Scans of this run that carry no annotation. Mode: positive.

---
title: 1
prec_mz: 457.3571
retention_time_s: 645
peak_mz: [185.1332, 209.1334, 227.1732, 257.1898, 309.1835, 327.1953, 368.2958, 378.2273, 438.2996, 439.2806, 439.3032]
intensity: [354, 482, 251, 251, 256, 266, 256, 389, 999, 566, 310]

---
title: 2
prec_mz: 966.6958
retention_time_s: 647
peak_mz: [438.2997, 439.3008, 456.3099, 457.3127, 474.3214, 475.3236, 476.3258]
intensity: [128, 46, 568, 177, 999, 326, 56]

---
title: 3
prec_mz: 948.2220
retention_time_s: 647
peak_mz: [189.1275, 211.1700, 287.1634, 310.2429, 421.2716, 438.2968, 439.2824, 456.3088, 457.3112, 458.3122, 458.3916, 474.3202, 475.3227, 476.3286, 764.5859]
intensity: [54, 66, 76, 60, 43, 81, 73, 408, 188, 52, 43, 999, 338, 82, 64]

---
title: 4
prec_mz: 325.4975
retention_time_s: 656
peak_mz: [236.1094, 237.2192, 308.2944, 309.2977]
intensity: [163, 54, 999, 183]

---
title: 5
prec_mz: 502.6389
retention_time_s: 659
peak_mz: [160.0971, 161.1001, 172.0975, 187.1484, 197.1323, 199.1481, 201.1639, 202.1071, 215.1435, 270.1699, 310.1999, 336.2182, 343.1918, 350.2320, 360.2516, 378.2629, 379.2664, 406.2584, 407.2613, 484.3402, 485.3438]
intensity: [999, 102, 43, 73, 52, 45, 53, 181, 58, 78, 46, 69, 51, 54, 49, 516, 155, 396, 101, 180, 96]

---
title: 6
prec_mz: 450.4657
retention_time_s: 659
peak_mz: [235.2041, 278.2473, 279.2505, 309.2418, 310.2453, 311.2511, 378.2631, 379.2707, 406.2621]
intensity: [58, 187, 42, 999, 307, 44, 52, 44, 42]

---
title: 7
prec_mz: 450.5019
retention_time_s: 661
peak_mz: [235.2049, 278.2474, 309.2415, 310.2451]
intensity: [50, 100, 999, 301]

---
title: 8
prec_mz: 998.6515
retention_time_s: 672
peak_mz: [224.1287, 332.2233, 370.3148, 440.3132, 441.2989, 458.3243, 459.3304, 460.3324, 476.3353, 476.5007, 477.3373, 478.3410, 516.3662, 517.3709]
intensity: [54, 58, 72, 89, 103, 764, 254, 95, 999, 66, 524, 99, 142, 66]

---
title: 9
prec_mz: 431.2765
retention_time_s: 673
peak_mz: [188.1174, 413.2694]
intensity: [699, 999]

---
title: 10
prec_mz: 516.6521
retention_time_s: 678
peak_mz: [157.0513, 187.1477, 197.1340, 201.1631, 203.1788, 209.1347, 215.1416, 225.1644, 231.1376, 233.1530, 235.0956, 263.1624, 283.1695, 291.1564, 311.2344, 325.1781, 343.1883, 419.2026, 439.2789, 457.2930, 458.2924, 490.3483]
intensity: [375, 510, 403, 548, 638, 434, 548, 406, 361, 944, 510, 399, 562, 465, 458, 385, 510, 999, 492, 482, 371, 458]

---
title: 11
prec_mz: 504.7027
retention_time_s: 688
peak_mz: [160.0970, 161.0999, 163.1124, 172.0964, 185.1318, 199.1489, 202.1072, 207.1019, 211.1117, 211.1469, 221.0820, 225.1641, 249.1147, 251.0948, 261.2188, 270.1706, 308.1845, 350.2330, 398.3395, 486.3582, 487.3604, 488.3659]
intensity: [999, 100, 93, 150, 100, 128, 193, 110, 91, 147, 98, 121, 97, 85, 85, 128, 103, 229, 144, 372, 201, 91]

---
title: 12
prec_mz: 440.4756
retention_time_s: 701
peak_mz: [243.2317, 268.2633, 299.2582, 300.2612]
intensity: [122, 55, 999, 252]

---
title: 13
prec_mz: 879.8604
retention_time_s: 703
peak_mz: [299.2577, 300.2614, 440.2749, 441.2767, 650.3752]
intensity: [999, 189, 304, 78, 41]

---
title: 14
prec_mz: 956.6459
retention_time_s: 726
peak_mz: [337.2728, 338.2765, 339.2810, 466.2919, 478.2911, 479.2946]
intensity: [999, 275, 40, 47, 338, 118]

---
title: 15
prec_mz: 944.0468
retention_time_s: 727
peak_mz: [325.2729, 326.2766, 327.2809, 337.2733, 338.2759, 466.2907, 467.2949, 478.2907, 479.2963]
intensity: [999, 213, 62, 505, 159, 225, 104, 117, 44]

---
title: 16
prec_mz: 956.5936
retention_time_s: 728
peak_mz: [325.2736, 337.2736, 338.2762, 339.2762, 466.2935, 478.2903, 479.2945, 501.3170]
intensity: [69, 999, 211, 43, 104, 395, 121, 44]

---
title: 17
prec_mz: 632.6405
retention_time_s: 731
peak_mz: [222.0936, 249.1202, 250.1258, 251.1288, 268.1351, 278.1198, 279.1234, 296.1308, 311.1999, 396.1964, 414.2066, 424.1913, 442.2059, 443.2051, 460.2132, 478.2297, 560.3193, 578.3289, 596.3378, 597.3417, 614.3478, 615.3526]
intensity: [170, 64, 999, 170, 56, 215, 65, 51, 66, 60, 53, 115, 160, 50, 144, 61, 95, 89, 182, 98, 166, 68]

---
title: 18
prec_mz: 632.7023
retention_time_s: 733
peak_mz: [222.0938, 250.1257, 251.1288, 252.1216, 278.1201, 279.1222, 296.1307, 396.1966, 414.2083, 424.1926, 442.2034, 443.2054, 460.2142, 461.2177, 478.2231, 560.3152, 578.3270, 579.3315, 596.3392, 597.3412, 614.3475, 615.3503]
intensity: [136, 999, 151, 59, 284, 58, 79, 72, 92, 97, 201, 66, 173, 51, 51, 93, 126, 55, 301, 83, 165, 83]

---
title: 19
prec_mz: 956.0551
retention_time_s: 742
peak_mz: [216.0633, 337.2728, 338.2766, 460.2797, 461.2838, 466.2914, 478.2924, 479.2942, 480.2971]
intensity: [48, 444, 118, 202, 44, 50, 999, 271, 48]

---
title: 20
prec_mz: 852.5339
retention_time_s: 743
peak_mz: [216.0620, 251.2311, 325.2737, 326.2755, 327.2805, 337.2787, 405.2423, 448.2822, 449.2823, 466.2914, 467.2921, 478.2943, 614.3521]
intensity: [80, 47, 999, 212, 42, 48, 82, 168, 95, 862, 183, 162, 49]

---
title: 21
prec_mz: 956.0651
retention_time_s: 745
peak_mz: [254.9211, 306.2776, 337.2729, 338.2764, 417.2338, 460.2801, 461.2862, 466.2875, 478.2915, 479.2949, 480.2993, 596.3325, 614.3461]
intensity: [40, 61, 514, 132, 42, 220, 97, 45, 999, 240, 42, 51, 61]

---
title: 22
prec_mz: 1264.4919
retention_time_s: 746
peak_mz: [578.3286, 596.3405, 597.3422, 598.3413, 614.3510, 615.3537, 616.3527]
intensity: [85, 716, 249, 65, 999, 378, 109]

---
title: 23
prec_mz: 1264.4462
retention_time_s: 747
peak_mz: [250.1254, 578.3278, 596.3400, 597.3426, 598.3419, 614.3510, 615.3534, 616.3524]
intensity: [52, 102, 665, 255, 71, 999, 372, 101]

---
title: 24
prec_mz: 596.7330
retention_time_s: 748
peak_mz: [250.1253, 251.1292, 252.1223, 268.1359, 278.1192, 354.1868, 355.1938, 372.1984, 414.2105, 425.1959, 442.2024, 444.2188, 460.2144, 461.2152, 578.3281, 579.3253, 580.3359]
intensity: [999, 348, 80, 86, 286, 392, 106, 278, 79, 95, 128, 112, 167, 92, 521, 211, 92]

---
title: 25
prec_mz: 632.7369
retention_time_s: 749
peak_mz: [250.1261, 251.1291, 252.1221, 266.1200, 268.1357, 278.1207, 354.1878, 372.1976, 396.1980, 414.2085, 424.1929, 442.2038, 460.2140, 461.2170, 560.3172, 578.3286, 579.3314, 596.3401, 597.3422, 598.3416, 614.3502, 615.3531]
intensity: [999, 172, 56, 81, 77, 252, 127, 158, 78, 80, 53, 136, 191, 62, 60, 257, 87, 355, 174, 46, 366, 138]

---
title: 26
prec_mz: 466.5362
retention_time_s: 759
peak_mz: [294.2786, 325.2734, 326.2762]
intensity: [116, 999, 242]

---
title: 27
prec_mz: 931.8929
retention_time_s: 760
peak_mz: [216.0636, 294.2792, 313.2732, 325.2732, 326.2757, 405.2378, 448.2808, 449.2846, 466.2917, 467.2950, 468.2988]
intensity: [68, 58, 51, 771, 161, 71, 282, 118, 999, 351, 68]

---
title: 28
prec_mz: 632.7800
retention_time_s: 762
peak_mz: [250.1257, 251.1287, 266.1196, 268.1348, 278.1210, 325.2730, 354.1875, 355.1890, 372.1981, 396.1977, 398.2115, 414.2076, 442.2022, 460.2135, 461.2153, 560.3165, 578.3280, 579.3321, 596.3374, 597.3411, 614.3486, 615.3525]
intensity: [999, 206, 88, 126, 416, 100, 143, 88, 110, 99, 64, 112, 235, 254, 107, 105, 231, 122, 365, 185, 388, 193]

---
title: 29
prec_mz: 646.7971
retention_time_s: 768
peak_mz: [250.1258, 251.1288, 252.1228, 266.1205, 268.1351, 278.1197, 368.2030, 372.1979, 386.2140, 410.2133, 428.2232, 456.2184, 474.2292, 475.2321, 486.2668, 574.3321, 592.3432, 593.3459, 610.3545, 611.3564, 628.3636, 629.3674]
intensity: [999, 179, 57, 93, 86, 187, 109, 62, 111, 106, 111, 135, 226, 81, 57, 110, 264, 145, 388, 164, 275, 116]

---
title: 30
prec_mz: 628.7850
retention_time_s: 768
peak_mz: [250.1252, 251.1285, 252.1226, 268.1343, 278.1208, 296.1308, 368.2064, 386.2159, 398.2105, 410.2132, 412.2274, 438.2058, 456.2191, 468.2548, 474.2270, 475.2314, 574.3369, 592.3438, 593.3470, 610.3537, 611.3563, 614.3524]
intensity: [999, 176, 74, 127, 192, 79, 84, 88, 80, 73, 78, 97, 82, 72, 147, 82, 72, 256, 147, 350, 184, 79]

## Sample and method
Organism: Sorangium cellulosum
MS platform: maXis 4G
Extract: culture extract
Medium: P medium
Strain: So ceGT47
Method: SPL-MS2
Data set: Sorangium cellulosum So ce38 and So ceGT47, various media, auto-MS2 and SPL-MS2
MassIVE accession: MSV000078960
